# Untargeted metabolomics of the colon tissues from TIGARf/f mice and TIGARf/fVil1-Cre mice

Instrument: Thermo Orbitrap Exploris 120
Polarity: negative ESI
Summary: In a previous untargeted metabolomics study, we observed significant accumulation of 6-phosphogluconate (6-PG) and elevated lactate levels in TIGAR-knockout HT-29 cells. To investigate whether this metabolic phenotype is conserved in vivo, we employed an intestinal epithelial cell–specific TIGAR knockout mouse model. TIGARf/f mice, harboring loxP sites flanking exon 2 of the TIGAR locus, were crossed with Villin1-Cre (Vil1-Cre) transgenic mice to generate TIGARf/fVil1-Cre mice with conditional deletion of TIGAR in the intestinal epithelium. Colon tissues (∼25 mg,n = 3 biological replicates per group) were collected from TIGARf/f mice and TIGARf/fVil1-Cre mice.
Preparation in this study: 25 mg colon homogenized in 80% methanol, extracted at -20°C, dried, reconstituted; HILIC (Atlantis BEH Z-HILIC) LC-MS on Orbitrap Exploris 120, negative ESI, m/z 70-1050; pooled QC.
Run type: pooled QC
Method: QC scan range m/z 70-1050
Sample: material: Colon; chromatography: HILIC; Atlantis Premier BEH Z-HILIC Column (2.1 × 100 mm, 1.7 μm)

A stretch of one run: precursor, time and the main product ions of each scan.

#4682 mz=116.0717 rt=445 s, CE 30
99.9262 = 30%
116.0719 = 100%

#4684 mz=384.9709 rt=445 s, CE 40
162.8491 = 4%
201.0718 = 40%
202.0788 = 100%
202.9795 = 4%
203.0870 = 90%

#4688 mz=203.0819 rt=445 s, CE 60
59.0138 = 42%
90.9829 = 11%
201.0713 = 100%

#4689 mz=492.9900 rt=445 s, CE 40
59.0140 = 26%
141.0173 = 23%
201.0719 = 42%
202.0788 = 90%
203.0874 = 100%
246.9805 = 19%
328.9855 = 18%

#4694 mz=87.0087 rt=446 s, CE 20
50.2190 = 48%
87.0088 = 100%

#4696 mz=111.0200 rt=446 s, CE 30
109.8853 = 12%
110.9997 = 15%
111.0103 = 27%
111.0204 = 100%

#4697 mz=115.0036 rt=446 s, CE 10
71.0139 = 100%

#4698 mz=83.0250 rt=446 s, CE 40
68.0017 = 6%
83.0251 = 100%

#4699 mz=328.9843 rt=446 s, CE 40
59.0140 = 39%
89.9524 = 4%
141.0174 = 20%
162.9819 = 5%
201.0715 = 54%
201.0929 = 6%
202.0788 = 98%
203.0874 = 100%
246.9815 = 20%

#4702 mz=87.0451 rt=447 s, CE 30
50.9490 = 46%
52.3800 = 49%
77.1336 = 50%
79.4415 = 50%
87.0453 = 100%

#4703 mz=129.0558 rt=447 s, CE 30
87.1711 = 100%
87.3733 = 88%
108.2858 = 90%

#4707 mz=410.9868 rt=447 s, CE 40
59.0139 = 65%
141.0171 = 40%
201.0717 = 41%
202.0788 = 95%
203.0868 = 100%
246.9812 = 64%
328.9849 = 10%

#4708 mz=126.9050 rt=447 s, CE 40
61.9887 = 3%
126.9053 = 100%

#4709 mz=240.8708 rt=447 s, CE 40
162.8933 = 8%
201.0715 = 38%
202.0788 = 94%
203.0872 = 100%
240.8708 = 44%

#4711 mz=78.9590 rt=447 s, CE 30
53.4459 = 25%
78.9593 = 100%

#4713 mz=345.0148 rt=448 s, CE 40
52.0768 = 4%
59.0140 = 57%
141.0173 = 29%
201.0717 = 47%
202.0788 = 100%
203.0873 = 100%

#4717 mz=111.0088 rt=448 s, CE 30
110.9990 = 11%
111.0098 = 23%
111.0203 = 100%
111.0303 = 17%
111.0460 = 10%

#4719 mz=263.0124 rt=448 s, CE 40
59.0138 = 22%
141.0176 = 9%
201.0713 = 52%
202.0788 = 100%
202.9780 = 6%
203.0871 = 90%

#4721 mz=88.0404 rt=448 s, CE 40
63.5814 = 4%
68.2193 = 3%
88.0404 = 100%

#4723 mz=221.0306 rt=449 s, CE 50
59.0139 = 6%
178.9844 = 5%
201.0717 = 57%
202.0788 = 100%
203.0873 = 100%

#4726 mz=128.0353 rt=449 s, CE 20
51.9460 = 2%
57.0312 = 3%
128.0354 = 100%

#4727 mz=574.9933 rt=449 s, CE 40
59.0139 = 23%
141.0170 = 32%
201.0713 = 46%
202.0788 = 100%
203.0515 = 4%
203.0876 = 99%
246.9811 = 35%
328.9849 = 24%
410.9852 = 4%

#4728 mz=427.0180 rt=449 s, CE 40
59.0138 = 26%
141.0170 = 22%
201.0723 = 42%
202.0788 = 100%
203.0870 = 99%
246.9827 = 5%
316.1678 = 4%

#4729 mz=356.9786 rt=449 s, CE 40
59.0138 = 26%
141.0176 = 5%
192.9732 = 10%
201.0710 = 41%
202.0788 = 90%
203.0867 = 100%
274.9755 = 10%

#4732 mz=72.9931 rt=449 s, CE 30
55.1546 = 17%
72.9931 = 100%

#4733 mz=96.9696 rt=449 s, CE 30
71.0136 = 49%
78.9590 = 100%
96.9696 = 79%

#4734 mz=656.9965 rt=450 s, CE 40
59.0139 = 20%
141.0169 = 22%
201.0714 = 53%
202.0788 = 92%
203.0871 = 100%
246.9808 = 33%
328.9837 = 21%
410.9885 = 16%

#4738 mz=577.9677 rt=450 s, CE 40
61.9884 = 27%
143.9913 = 5%
201.0714 = 36%
202.0788 = 91%
203.0872 = 100%
249.9563 = 5%
331.9612 = 12%

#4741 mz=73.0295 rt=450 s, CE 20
52.4165 = 99%
66.3815 = 86%
68.9220 = 100%

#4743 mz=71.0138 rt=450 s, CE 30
71.0140 = 100%

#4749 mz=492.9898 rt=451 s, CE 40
59.0139 = 26%
65.9235 = 4%
141.0171 = 27%
201.0712 = 47%
202.0788 = 100%
203.0871 = 90%
246.9815 = 36%
328.9842 = 26%
430.8778 = 5%

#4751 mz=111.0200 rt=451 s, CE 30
50.1294 = 11%
111.0203 = 100%

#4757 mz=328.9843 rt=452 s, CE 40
59.0139 = 53%
141.0172 = 23%
201.0712 = 49%
202.0788 = 100%
203.0871 = 97%
246.9819 = 22%
297.8290 = 5%

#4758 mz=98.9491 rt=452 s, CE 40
59.0139 = 53%
87.9294 = 4%
98.9492 = 100%

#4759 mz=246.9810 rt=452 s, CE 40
59.0138 = 28%
60.8978 = 4%
99.0142 = 5%
141.0172 = 12%
201.0714 = 44%
202.0788 = 100%
203.0871 = 95%

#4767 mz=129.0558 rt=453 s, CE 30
55.8270 = 90%
76.7597 = 100%

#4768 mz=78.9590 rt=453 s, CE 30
57.0282 = 41%
78.9592 = 100%

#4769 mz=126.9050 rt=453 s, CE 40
61.9885 = 3%
101.7536 = 2%
107.3437 = 2%
126.9052 = 100%

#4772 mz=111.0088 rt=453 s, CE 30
111.0002 = 18%
111.0101 = 23%
111.0203 = 100%
111.0299 = 22%

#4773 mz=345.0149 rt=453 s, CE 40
59.0139 = 30%
141.0171 = 32%
201.0715 = 41%
202.0788 = 83%
203.0871 = 100%
